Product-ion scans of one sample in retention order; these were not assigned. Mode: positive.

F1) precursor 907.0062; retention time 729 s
158.9656 (20), 226.9520 (100), 245.0969 (39), 246.1020 (19), 362.9249 (40), 430.9116 (18), 566.8870 (25), 605.8928 (21), 634.8807 (19), 685.4624 (13), 770.8429 (41), 838.8422 (13), 903.5670 (19), 904.5637 (22)

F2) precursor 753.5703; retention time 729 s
94.0636 (32), 226.9511 (10), 265.9640 (11), 419.2428 (15), 419.7571 (15), 430.9080 (9), 685.4315 (100), 686.4388 (70), 709.3776 (31), 710.3880 (25), 711.3732 (22), 712.3823 (11), 713.4039 (10), 751.4795 (8)

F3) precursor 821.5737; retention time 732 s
148.1111 (9), 157.1142 (9), 158.0968 (9), 158.9619 (11), 162.1282 (14), 164.1413 (12), 226.9569 (34), 430.9194 (9), 488.3239 (12), 569.4861 (8), 685.4393 (100), 685.5532 (9), 686.4465 (39), 687.4499 (14)

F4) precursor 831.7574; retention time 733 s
158.9617 (18), 171.0651 (7), 173.0790 (100), 174.0863 (12), 226.9538 (10), 236.9914 (8), 362.9299 (10), 391.2990 (7), 399.2066 (7), 438.8512 (7), 530.0729 (7), 685.4380 (8), 827.6430 (7), 829.5406 (9)

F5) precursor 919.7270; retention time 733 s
226.9512 (16), 243.9438 (6), 257.0994 (100), 257.1725 (7), 258.1006 (16), 259.0776 (13), 261.1335 (20), 262.0948 (7), 663.4553 (7), 685.4348 (10), 686.4286 (7), 787.8328 (7), 855.8078 (7), 917.6302 (10)

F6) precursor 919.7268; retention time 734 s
90.9761 (10), 174.9413 (10), 226.9514 (56), 257.0988 (100), 259.0779 (20), 261.1321 (17), 294.9358 (29), 362.9330 (18), 420.8887 (11), 430.8088 (11), 430.9078 (12), 634.8739 (12), 685.4232 (13), 917.6268 (25)

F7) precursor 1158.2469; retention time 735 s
265.9615 (13), 270.9750 (16), 281.0738 (9), 362.9236 (19), 401.9413 (17), 430.9183 (14), 474.9566 (12), 494.5636 (100), 495.5740 (23), 496.5802 (16), 686.4579 (10), 771.8457 (12), 847.7853 (10), 884.7547 (12)

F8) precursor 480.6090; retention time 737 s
108.0801 (33), 228.2305 (81), 256.2659 (100), 260.9231 (30), 285.3200 (36), 340.3476 (37), 405.1715 (31), 441.2995 (95), 442.2896 (76), 446.2845 (31), 477.2713 (31), 477.5049 (32), 478.2238 (44), 478.2650 (33)

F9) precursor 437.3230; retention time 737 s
277.1251 (72), 282.9286 (58), 304.9730 (55), 315.1615 (59), 320.8678 (100), 323.0665 (62), 369.2266 (61), 371.1652 (86), 375.2422 (66), 376.2257 (65), 398.0538 (63), 406.2256 (63), 434.2913 (54), 435.2107 (58)

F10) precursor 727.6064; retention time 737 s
155.0677 (4), 184.8877 (3), 226.9507 (9), 265.9676 (3), 318.0115 (4), 321.8589 (3), 362.9282 (4), 445.8895 (3), 661.4788 (4), 685.4362 (100), 686.4402 (45), 686.6360 (3), 687.4424 (11), 688.4433 (4)

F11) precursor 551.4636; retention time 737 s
148.1057 (13), 265.9644 (17), 282.3114 (23), 298.3419 (15), 363.0700 (12), 453.2896 (14), 465.2547 (13), 483.2234 (15), 507.3376 (12), 508.5456 (100), 509.5484 (36), 509.7607 (14), 511.2487 (14), 548.3481 (15)

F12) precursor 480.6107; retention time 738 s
102.1060 (48), 158.9698 (46), 228.2306 (89), 256.2648 (91), 256.9784 (39), 296.2897 (39), 315.1617 (39), 380.0487 (39), 412.9507 (40), 441.2975 (100), 442.3715 (37), 474.7883 (39), 477.5134 (71), 478.3482 (52)

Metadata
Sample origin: Cyanobacteria
Acquired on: maXis
Preparation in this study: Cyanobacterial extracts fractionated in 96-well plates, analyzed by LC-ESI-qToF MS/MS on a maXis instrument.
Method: LC-ESI-qToF MS/MS, maXis
Title: Cyanobacteria
Repository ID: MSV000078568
